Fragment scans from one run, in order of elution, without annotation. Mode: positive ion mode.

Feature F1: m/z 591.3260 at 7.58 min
mass/charge	abundance
120.0824	0.04
124.0775	0.11
138.0934	0.07
180.1047	0.66
241.1364	0.06
273.1638	0.13
299.1426	0.21
300.1457	0.05
301.1588	1.00
303.1746	0.35
466.2402	0.17
467.2430	0.09

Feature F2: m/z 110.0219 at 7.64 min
mass/charge	abundance
77.9998	0.16
87.0053	1.00
96.0109	0.08

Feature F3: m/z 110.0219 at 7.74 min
mass/charge	abundance
77.9999	0.17
87.0054	1.00
96.0108	0.07

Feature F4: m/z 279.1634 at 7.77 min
mass/charge	abundance
57.0709	0.06
149.0255	1.00
201.0493	0.08
219.0599	0.10

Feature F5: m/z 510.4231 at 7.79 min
mass/charge	abundance
69.0710	0.05
81.0710	0.06
95.0871	0.07
149.0983	1.00
151.0776	0.12
177.0939	0.04
191.1091	0.06
205.1249	0.06
411.3682	0.27
429.3384	0.07

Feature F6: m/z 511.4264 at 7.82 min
mass/charge	abundance
69.0709	0.05
81.0710	0.06
95.0869	0.05
149.0983	1.00
150.1017	0.19
151.0770	0.06
191.1096	0.04
411.3689	0.13
412.3723	0.16

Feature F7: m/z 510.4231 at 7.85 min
mass/charge	abundance
81.0710	0.06
95.0868	0.04
149.0983	1.00
151.0776	0.11
177.0938	0.04
191.1094	0.08
205.1253	0.05
411.3687	0.26
429.3340	0.07

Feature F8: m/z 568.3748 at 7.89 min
mass/charge	abundance
69.0710	0.05
81.0710	0.05
95.0870	0.05
109.1028	0.07
126.0238	0.12
137.0979	0.11
165.0934	1.00
416.2880	0.07
568.3688	0.05

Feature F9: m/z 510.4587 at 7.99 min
mass/charge	abundance
60.0818	0.04
69.0711	0.05
81.0713	0.04
86.0976	0.15
93.0706	0.04
95.0870	0.05
104.1086	0.23
109.1031	0.05
125.0017	0.06
149.0982	1.00
151.0777	0.06
165.0932	0.11
184.0756	0.19
250.8584	0.04
411.3668	0.08

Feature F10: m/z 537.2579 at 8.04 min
mass/charge	abundance
51.8954	0.04
76.0464	0.06
81.0813	0.05
93.0104	0.05
109.0728	0.05
189.9564	0.05
214.0220	0.06
405.2118	0.10
419.2310	0.11
478.2420	0.14
537.2571	1.00

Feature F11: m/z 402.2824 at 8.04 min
mass/charge	abundance
67.0551	0.05
95.0870	0.06
122.0744	0.09
123.0823	0.11
150.0698	0.19
151.0775	1.00
152.0848	0.07
189.0946	0.04
191.1090	0.18
384.2704	0.06
402.2819	0.67

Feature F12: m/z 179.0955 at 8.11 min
mass/charge	abundance
53.0197	0.06
56.9847	0.05
95.0617	0.14
97.0410	0.07
137.0841	1.00
179.0955	0.40

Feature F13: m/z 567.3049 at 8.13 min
mass/charge	abundance
52.9866	0.05
62.0920	0.05
72.0817	0.11
137.0984	0.08
165.0936	0.29
420.2382	0.07
479.2485	0.10
508.2893	0.08
535.0463	0.07
540.5333	0.08
560.8046	0.08
567.3028	1.00

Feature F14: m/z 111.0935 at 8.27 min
mass/charge	abundance
57.9361	0.01
70.0662	0.18
83.0616	0.02
85.1123	0.02
87.0052	0.02
88.0055	0.18
89.0031	0.02
93.0461	0.03
97.0111	0.09
108.9188	0.02
111.0933	1.00

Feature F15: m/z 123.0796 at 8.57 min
mass/charge	abundance
65.3601	0.05
123.0807	1.00

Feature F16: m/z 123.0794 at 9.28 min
mass/charge	abundance
81.0448	0.05
82.0526	1.00
83.0603	0.07
123.0800	0.06

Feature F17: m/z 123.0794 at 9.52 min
mass/charge	abundance
81.0447	0.04
82.0526	1.00
83.0604	0.09
96.0686	0.05
123.0801	0.16

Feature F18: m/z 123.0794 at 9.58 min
mass/charge	abundance
81.0448	0.05
82.0526	1.00
83.0604	0.06
96.0684	0.04
123.0800	0.08

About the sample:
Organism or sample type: Mus musculus
Mass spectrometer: Q Exactive
Project: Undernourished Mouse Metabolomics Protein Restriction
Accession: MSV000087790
